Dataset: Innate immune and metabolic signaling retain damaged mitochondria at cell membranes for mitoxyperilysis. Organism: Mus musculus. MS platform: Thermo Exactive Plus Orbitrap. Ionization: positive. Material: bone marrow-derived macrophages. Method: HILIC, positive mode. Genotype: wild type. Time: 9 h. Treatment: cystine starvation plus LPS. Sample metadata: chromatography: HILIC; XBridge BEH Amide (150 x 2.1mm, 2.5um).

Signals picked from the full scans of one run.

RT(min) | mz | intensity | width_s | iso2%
19.66 | 272.005 | 5.1e5 | 215 | -
19.66 | 513.127 | 3.7e5 | 16 | -
19.66 | 648.141 | 2.2e5 | 7 | -
19.70 | 269.113 | 7.4e5 | 18 | -
19.70 | 276.166 | 5.6e5 | 11 | -
19.70 | 320.129 | 4.2e5 | 9 | -
19.70 | 105.020 | 4.1e5 | 14 | -
19.70 | 855.498 | 2.0e5 | 11 | -
19.74 | 105.003 | 2.2e5 | 55 | -
19.78 | 449.076 | 8.0e5 | 14 | -
19.78 | 268.882 | 7.6e5 | 55 | -
19.78 | 471.058 | 7.4e5 | 14 | -
19.78 | 427.094 | 6.6e5 | 16 | -
19.78 | 493.040 | 5.7e5 | 14 | -
19.78 | 246.155 | 4.0e5 | 11 | -
19.78 | 268.952 | 2.4e5 | 23 | -
19.78 | 415.037 | 2.1e5 | 9 | -
19.78 | 326.142 | 2.0e5 | 9 | -
19.82 | 442.114 | 6.5e5 | 14 | -
19.82 | 524.117 | 5.2e5 | 14 | -
19.82 | 104.964 | 4.1e5 | 16 | -
19.82 | 540.973 | 2.2e5 | 11 | -
19.85 | 234.144 | 1.1e6 | 14 | -
19.85 | 360.110 | 1.0e6 | 14 | -
19.85 | 106.996 | 1.0e6 | 345 | -
19.85 | 256.126 | 8.8e5 | 12 | -
19.85 | 278.108 | 8.7e5 | 12 | -
19.85 | 606.119 | 5.5e5 | 12 | -
19.85 | 688.121 | 4.3e5 | 9 | -
19.85 | 62.982 | 3.5e5 | 25 | -
19.89 | 283.013 | 4.6e5 | 34 | -
19.89 | 333.034 | 2.1e5 | 39 | -
19.89 | 276.958 | 2.1e5 | 44 | -
19.93 | 658.531 | 9.8e5 | 35 | -
19.93 | 895.998 | 4.5e5 | 11 | -
19.93 | 268.949 | 3.1e5 | 21 | -
19.93 | 536.029 | 2.9e5 | 7 | -
19.97 | 638.050 | 2.3e6 | 44 | -
19.97 | 617.529 | 9.4e5 | 37 | -
19.97 | 576.528 | 9.3e5 | 48 | -
19.97 | 802.055 | 6.9e5 | 35 | -
19.97 | 269.115 | 6.6e5 | 28 | -
19.97 | 740.533 | 5.0e5 | 42 | -
19.97 | 102.091 | 4.6e5 | 55 | -
19.97 | 105.020 | 4.1e5 | 37 | -
19.97 | 187.063 | 2.9e5 | 34 | -
19.97 | 554.971 | 2.5e5 | 32 | -
19.97 | 818.962 | 1.9e5 | 21 | -
20.01 | 699.531 | 7.2e5 | 39 | -
20.01 | 749.278 | 4.2e5 | 14 | -
20.01 | 659.032 | 3.5e5 | 16 | -
20.01 | 146.981 | 3.0e5 | 23 | -
20.01 | 793.242 | 2.9e5 | 12 | -
20.01 | 124.073 | 2.3e5 | 46 | -
20.01 | 610.193 | 2.0e5 | 12 | -
20.01 | 91.622 | 1.9e5 | 23 | -
20.05 | 140.068 | 1.5e6 | 125 | -
20.05 | 720.052 | 1.0e6 | 39 | -
20.05 | 565.143 | 8.1e5 | 11 | -
20.05 | 124.087 | 4.3e5 | 14 | -
20.05 | 453.524 | 3.1e5 | 35 | -
20.05 | 884.057 | 2.4e5 | 30 | -
20.08 | 401.137 | 1.4e6 | 11 | -
20.08 | 275.170 | 1.4e6 | 14 | -
20.08 | 297.152 | 1.1e6 | 9 | -
20.08 | 319.134 | 1.1e6 | 11 | -
20.08 | 483.140 | 7.5e5 | 14 | -
20.08 | 535.528 | 7.3e5 | 46 | -
20.08 | 647.145 | 6.7e5 | 9 | -
20.08 | 475.049 | 6.2e5 | 46 | -
20.08 | 526.161 | 5.6e5 | 9 | -
20.08 | 639.053 | 4.4e5 | 48 | -
20.08 | 374.126 | 3.3e5 | 9 | -
20.08 | 729.148 | 3.3e5 | 11 | -
20.08 | 745.622 | 2.3e5 | 192 | -
20.08 | 629.510 | 2.2e5 | 39 | -
20.08 | 412.523 | 2.0e5 | 23 | -
20.12 | 504.179 | 6.7e5 | 12 | -
20.12 | 393.045 | 4.7e5 | 48 | -
20.12 | 207.058 | 4.3e5 | 53 | -
20.12 | 248.159 | 3.7e5 | 12 | -
20.12 | 482.197 | 2.9e5 | 12 | -
20.12 | 270.141 | 2.8e5 | 9 | -
20.12 | 187.063 | 2.5e5 | 9 | -
20.12 | 863.536 | 2.1e5 | 44 | -
20.12 | 608.164 | 2.0e5 | 12 | -
20.16 | 62.982 | 5.1e5 | 18 | -
20.16 | 506.506 | 3.9e5 | 18 | -
20.16 | 781.534 | 3.2e5 | 42 | -
20.16 | 292.123 | 3.2e5 | 9 | -
20.20 | 185.077 | 3.6e5 | 46 | -
20.20 | 282.043 | 2.2e5 | 23 | -
20.20 | 741.035 | 1.9e5 | 28 | -
20.24 | 262.150 | 8.4e5 | 14 | -
20.24 | 218.149 | 4.0e5 | 12 | -
20.24 | 388.117 | 3.7e5 | 16 | -
20.24 | 284.132 | 3.4e5 | 14 | -
20.24 | 186.928 | 3.1e5 | 69 | -
20.24 | 306.114 | 2.7e5 | 12 | -
20.24 | 232.140 | 2.7e5 | 16 | -
